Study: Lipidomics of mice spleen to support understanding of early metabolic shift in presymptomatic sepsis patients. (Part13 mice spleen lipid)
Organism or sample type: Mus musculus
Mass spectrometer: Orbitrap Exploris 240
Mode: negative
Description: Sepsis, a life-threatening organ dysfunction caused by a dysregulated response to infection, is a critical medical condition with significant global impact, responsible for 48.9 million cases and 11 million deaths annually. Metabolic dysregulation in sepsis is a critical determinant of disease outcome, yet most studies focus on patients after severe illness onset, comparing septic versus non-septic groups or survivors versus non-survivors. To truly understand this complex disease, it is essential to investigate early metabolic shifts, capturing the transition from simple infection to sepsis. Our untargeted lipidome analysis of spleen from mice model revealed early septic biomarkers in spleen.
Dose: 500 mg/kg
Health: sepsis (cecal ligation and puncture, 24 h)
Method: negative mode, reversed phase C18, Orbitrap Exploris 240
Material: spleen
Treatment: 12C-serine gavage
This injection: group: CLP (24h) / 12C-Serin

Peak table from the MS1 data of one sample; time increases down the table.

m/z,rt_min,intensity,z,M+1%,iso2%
912.519,7.19,2.8e5,1,52,-
921.170,7.19,2.8e5,-,-,-
821.155,7.20,5.6e5,1,36,-
585.328,7.20,3.5e5,1,55,23
931.145,7.21,5.8e5,1,79,-
956.103,7.21,4.2e5,-,-,-
853.135,7.21,3.4e5,-,-,-
867.159,7.21,3.2e5,1,38,-
727.108,7.22,1.6e6,1,68,53
946.071,7.22,3.1e5,1,66,99
1010.141,7.23,3.4e5,-,-,-
736.492,7.23,2.7e5,1,47,-
820.156,7.25,1.2e6,-,-,-
803.103,7.25,1.1e6,1,79,63
1021.522,7.25,2.8e5,-,-,-
953.537,7.26,1.1e6,1,60,19
1083.495,7.26,3.0e5,1,63,-
1015.507,7.27,6.9e5,1,52,-
801.126,7.28,5.9e5,-,-,-
802.127,7.28,4.9e5,-,-,-
898.151,7.29,3.1e5,1,45,-
297.047,7.30,1.3e6,-,-,-
371.066,7.30,9.5e5,1,30,17
977.131,7.30,3.3e5,-,-,-
298.046,7.30,2.9e5,-,-,-
1095.219,7.30,2.7e5,1,86,77
223.028,7.31,2.2e6,-,-,-
877.214,7.31,1.5e6,1,82,70
1027.231,7.31,1.0e6,1,84,94
445.084,7.31,3.5e5,1,43,21
224.027,7.31,3.0e5,-,-,-
760.513,7.32,5.3e5,-,-,-
892.465,7.32,3.7e5,1,51,-
951.139,7.32,3.0e5,1,81,-
894.547,7.33,1.9e6,1,53,18
956.517,7.33,1.0e6,1,61,18
878.523,7.33,3.1e5,1,52,20
843.550,7.33,2.7e5,-,-,-
1025.509,7.33,2.6e5,1,42,-
889.251,7.34,8.2e5,1,83,66
